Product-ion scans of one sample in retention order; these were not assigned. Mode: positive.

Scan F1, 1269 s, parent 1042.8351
strong (>30%): 286.1502 850.7307 1024.7007
medium (5-30%): 674.4553 1006.8843 1007.8686 1025.8521
weak (<5%): 268.1824 656.6680 851.7314

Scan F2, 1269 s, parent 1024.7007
strong (>30%): 286.1697 1006.7930
medium (5-30%): 226.2031 244.2430 268.1274 1007.8464

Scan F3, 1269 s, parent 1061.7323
strong (>30%): 1042.6665 1043.8055
medium (5-30%): 1024.7826 1025.8455
weak (<5%): 517.3777 664.5276 1008.4100 1044.8556 1045.5787 1059.9711

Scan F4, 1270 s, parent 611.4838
strong (>30%): 177.1808 265.1779 285.3196 329.2323 415.3716 523.3870 567.5834
medium (5-30%): 221.0833 309.2739 353.2697

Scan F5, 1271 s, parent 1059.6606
strong (>30%): 1040.0051 1042.8586 1057.0779 1057.8960
medium (5-30%): 413.0821 960.1859 1023.8566 1024.9456 1040.9338 1041.9778

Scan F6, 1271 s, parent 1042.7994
strong (>30%): 286.1318 850.6872 1006.8442 1024.8125
medium (5-30%): 674.5544 1007.8659 1025.9119
weak (<5%): 268.2436 656.5400 851.7827

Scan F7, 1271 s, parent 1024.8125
strong (>30%): 286.1390 1006.8201
medium (5-30%): 226.2409 244.2097 268.2103 1007.8583

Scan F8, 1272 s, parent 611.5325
strong (>30%): 133.1595 177.1575 265.1640 285.2372 329.1106 415.2892 523.4807 567.4378
medium (5-30%): 221.2071 309.1755

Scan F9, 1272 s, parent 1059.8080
strong (>30%): 1042.7406 1057.6409
medium (5-30%): 406.4778 431.3101 1008.2984 1024.6860 1039.5720 1040.2505 1041.0518 1056.7262

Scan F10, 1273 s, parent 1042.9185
strong (>30%): 286.2483 1024.7778
medium (5-30%): 674.5336 850.7031 1006.8257 1007.8896 1025.7863
weak (<5%): 268.2477 287.1921 851.7905

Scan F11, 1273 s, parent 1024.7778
strong (>30%): 286.2405 1006.8828
medium (5-30%): 226.1580 244.2243 268.3007 1007.8889

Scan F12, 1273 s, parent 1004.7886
strong (>30%): 988.0317
medium (5-30%): 385.4006 521.4175 615.7962 629.6739 657.6095 725.6578 905.8047 985.9111 987.2336

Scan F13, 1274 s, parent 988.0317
strong (>30%): 889.8459 985.9412
medium (5-30%): 411.4971 491.5423 601.7188 629.7472 739.7484 765.6866 793.8311 917.0958

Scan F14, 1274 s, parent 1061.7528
strong (>30%): 1042.7212 1043.7527
medium (5-30%): 1024.7958 1025.6696 1059.8635
weak (<5%): 345.2183 407.4706 431.2932 1041.2188 1044.7959

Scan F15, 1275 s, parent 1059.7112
strong (>30%): 775.7402 1023.5713 1025.0039 1039.6028 1040.6805 1041.9475 1042.7848 1056.9349 1057.7632
medium (5-30%): 982.2921

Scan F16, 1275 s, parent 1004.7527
strong (>30%): 987.9507
medium (5-30%): 385.4001 889.9512 905.9121 985.9178 986.9033
weak (<5%): 425.3457 453.5363 521.5954 697.5877

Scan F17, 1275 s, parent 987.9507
strong (>30%): 601.6948 629.5001 655.7375 681.6811 697.7952 751.7108 889.2828 890.0259 891.8351 985.9568

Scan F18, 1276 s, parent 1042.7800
strong (>30%): 286.1849 850.6743 1006.9240 1024.7517
medium (5-30%): 674.5604 1007.9318 1025.8040
weak (<5%): 244.1932 268.1108 937.6604

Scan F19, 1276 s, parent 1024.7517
strong (>30%): 286.1284 1006.9145
medium (5-30%): 226.1551 244.2373 268.1252 1007.7725
weak (<5%): 1006.1981

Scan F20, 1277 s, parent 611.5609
strong (>30%): 133.1006 177.1641 265.1609 285.2364 329.2178 415.3205 523.3779 567.5145
medium (5-30%): 221.1790 309.2085

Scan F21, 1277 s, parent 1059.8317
strong (>30%): 1024.8262 1040.6877 1042.8545 1057.0126
medium (5-30%): 345.0099 431.3981 1038.8711 1039.7673 1041.7349 1057.8162

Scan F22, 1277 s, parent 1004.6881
strong (>30%): 985.8382 987.9451
medium (5-30%): 357.2909 385.4681 425.4993 657.7980 767.5613 889.7886 986.9124
weak (<5%): 589.5756

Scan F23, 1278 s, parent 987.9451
strong (>30%): 467.3735 683.7418 697.7966 725.6716 765.6968 809.2980 877.8032 889.8837 905.0207 985.9162

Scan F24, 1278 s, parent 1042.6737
strong (>30%): 286.1877 850.6765 1006.9105 1024.7141
medium (5-30%): 674.5980 1007.8693 1025.8308
weak (<5%): 268.1373 656.7186 937.5604

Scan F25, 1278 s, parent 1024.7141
strong (>30%): 286.1982 1006.8096
medium (5-30%): 244.1604 268.1964
weak (<5%): 226.2370 1007.8666

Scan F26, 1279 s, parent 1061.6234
strong (>30%): 1042.7874 1043.7603
medium (5-30%): 1024.6423 1025.7545 1042.0435
weak (<5%): 714.5778 1008.0218 1045.0909 1045.9491 1058.9552

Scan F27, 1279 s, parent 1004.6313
strong (>30%): 985.9911 987.0613 987.9562
medium (5-30%): 385.3726 453.4016 589.7335 657.7549 683.7392 767.7388 793.7010

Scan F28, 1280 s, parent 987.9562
strong (>30%): 669.5647 709.9305 888.0009 890.0132 905.0557 905.9698 985.9165
medium (5-30%): 627.9453 655.8632 724.1275

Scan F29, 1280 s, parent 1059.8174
strong (>30%): 1039.5432 1042.8208 1057.1743
medium (5-30%): 406.4788 1007.8571 1022.8569 1024.3043 1040.8002 1041.8906 1057.9692

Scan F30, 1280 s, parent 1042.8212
strong (>30%): 286.1707 1024.7058
medium (5-30%): 674.4309 850.7151 1006.8126 1007.9028 1025.8181
weak (<5%): 244.2105 268.1703 851.7526

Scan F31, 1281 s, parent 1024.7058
strong (>30%): 286.1351 1006.8074
medium (5-30%): 226.2322 244.2262 268.1582 1007.9510

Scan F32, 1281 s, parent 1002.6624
strong (>30%): 663.5549 983.3333 985.8941
medium (5-30%): 385.4041 425.4736 664.5399 835.8777 975.0671 984.2031 1001.0767

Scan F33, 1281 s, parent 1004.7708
strong (>30%): 985.9101 986.9178 987.9363
medium (5-30%): 385.2618 425.3236 493.4952 521.4117 657.6068 890.0054 905.7966

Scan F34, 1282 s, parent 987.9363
strong (>30%): 657.6615 725.8389 739.8680 751.9733 888.0723 888.9434 889.9577 903.9719 985.9075
medium (5-30%): 916.0529

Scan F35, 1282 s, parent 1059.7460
strong (>30%): 1024.5811 1040.7489 1042.1915 1043.0018 1056.9034 1057.9124
medium (5-30%): 326.3828 396.4420 406.3605 1039.8794

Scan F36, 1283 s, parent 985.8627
strong (>30%): 655.8118 657.4826 681.7398 835.8271 861.8406 888.0264 889.0215 889.8293
medium (5-30%): 683.7568 985.8745

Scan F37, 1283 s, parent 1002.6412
strong (>30%): 663.5563 985.9260
medium (5-30%): 395.2862 521.5588 655.6917 664.5474 681.7908 903.9134 1000.1954 1001.0313

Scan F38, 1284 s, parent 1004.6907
strong (>30%): 985.9431 987.0417 987.9838
medium (5-30%): 385.3101 425.4134 521.4513 589.6053 793.7404 889.9091 903.8442

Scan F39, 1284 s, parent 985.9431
strong (>30%): 697.5626 861.8885 875.9782 888.0474 889.1345 889.9783
medium (5-30%): 645.7836 679.8635 769.8104 903.5689

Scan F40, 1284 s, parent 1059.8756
strong (>30%): 1042.7512
medium (5-30%): 406.3303 850.7493 998.2534 1024.8582 1039.9253 1040.6497 1041.5752 1057.0315 1057.8534

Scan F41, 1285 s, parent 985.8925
strong (>30%): 531.3602 669.6046 699.7621 723.7120 835.6433 887.8970 890.0124 966.8970
medium (5-30%): 423.5192 929.9661

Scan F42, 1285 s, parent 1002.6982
strong (>30%): 663.5046 985.8419
medium (5-30%): 631.7072 664.6799 903.9297 983.4099 1000.2867 1001.1330
weak (<5%): 357.3309 889.8057

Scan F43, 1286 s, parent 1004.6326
strong (>30%): 985.8890 986.9531 988.0710
medium (5-30%): 385.4237 397.4396 425.4785 453.5483 657.5812 725.7559 903.7551

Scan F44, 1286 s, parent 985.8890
strong (>30%): 437.4591 543.4821 614.9883 699.6396 723.7064 862.8749 888.1043 889.0659 903.6364 904.8741

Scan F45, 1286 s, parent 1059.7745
strong (>30%): 1042.8463
medium (5-30%): 959.0445 1024.8181 1040.1206 1040.9172 1041.6667 1057.0160 1058.0078
weak (<5%): 850.6436 959.7297

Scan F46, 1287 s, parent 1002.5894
strong (>30%): 663.4818 985.8879
medium (5-30%): 655.5379 664.5171 887.8129 982.6672 983.7849 984.8459 1000.0003 1000.9485

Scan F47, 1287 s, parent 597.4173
strong (>30%): 177.2201 271.2987 315.2167 415.3846 509.5458 553.4554
medium (5-30%): 133.0975 221.1255 265.1986 309.2163

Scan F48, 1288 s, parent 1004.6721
strong (>30%): 985.8108 986.9343 988.0040
medium (5-30%): 385.4413 425.3306 451.3892 453.4781 493.4907 657.6530 725.8362

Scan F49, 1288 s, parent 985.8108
strong (>30%): 453.4714 545.7473 589.3419 655.7101 681.8974 764.0294 837.8681 887.9429 889.1198 915.9563

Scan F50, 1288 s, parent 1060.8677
strong (>30%): 1042.7487
medium (5-30%): 1024.7327 1042.0686 1043.8405
weak (<5%): 850.7372 1025.9071

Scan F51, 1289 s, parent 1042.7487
strong (>30%): 286.2009 850.7768 1006.8611 1024.7795
medium (5-30%): 674.4533 1024.0737
weak (<5%): 268.1833 656.5290 1025.5692

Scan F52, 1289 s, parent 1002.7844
strong (>30%): 986.0162
medium (5-30%): 655.7631 663.6023 681.7641 793.7075 888.0181 903.9022 983.8976 985.3411 1001.0300

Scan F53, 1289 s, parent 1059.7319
strong (>30%): 1024.6985 1042.7307
medium (5-30%): 850.7686 1040.1797 1041.3691 1056.7428 1057.6653
weak (<5%): 1008.8679 1009.5078 1042.1113

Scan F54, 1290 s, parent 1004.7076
strong (>30%): 985.8545 986.8651 987.9172
medium (5-30%): 371.2411 425.4222 453.4439 493.3694 657.6325 887.9082 890.0052

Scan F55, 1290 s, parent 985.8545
strong (>30%): 489.5301 653.7681 671.5540 749.9548 861.7939 888.0204 889.1152 890.7930 903.9626
medium (5-30%): 791.6179

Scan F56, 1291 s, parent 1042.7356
strong (>30%): 286.2709 850.6874 1024.8389
medium (5-30%): 674.6772 1006.9102
weak (<5%): 244.1446 268.1583 656.5713

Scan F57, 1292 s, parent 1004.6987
strong (>30%): 985.9022 986.9412 988.0078
medium (5-30%): 217.2608 357.2823 385.3625 411.2332 425.4223 453.3798 904.0366

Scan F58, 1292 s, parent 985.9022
strong (>30%): 653.8359 749.6597 809.5380 862.0395 888.0435 888.8975
medium (5-30%): 667.7223 695.7722 721.2618 889.8787

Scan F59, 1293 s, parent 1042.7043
strong (>30%): 286.1969 850.7114 1006.8542 1024.8987
medium (5-30%): 674.5034
weak (<5%): 656.6671 1023.2268

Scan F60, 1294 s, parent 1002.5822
strong (>30%): 663.5406 985.9226
medium (5-30%): 589.6019 664.5202 697.6104 889.6695 983.0355 983.8931 984.7991 999.9864

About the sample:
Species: Natrarchaeobius chitinivorans
Acquired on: LTQ XL
Preparation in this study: Freeze-dried biomass extracted by modified Bligh-Dyer, redissolved in hexane:isopropanol:water, analysed by normal-phase HPLC-ion trap MS (LTQ XL).
Setting: hypersaline lake isolate
Material: archaeal biomass lipid extract
Dataset: Lipidome of archaea From Hypersaline Lakes2
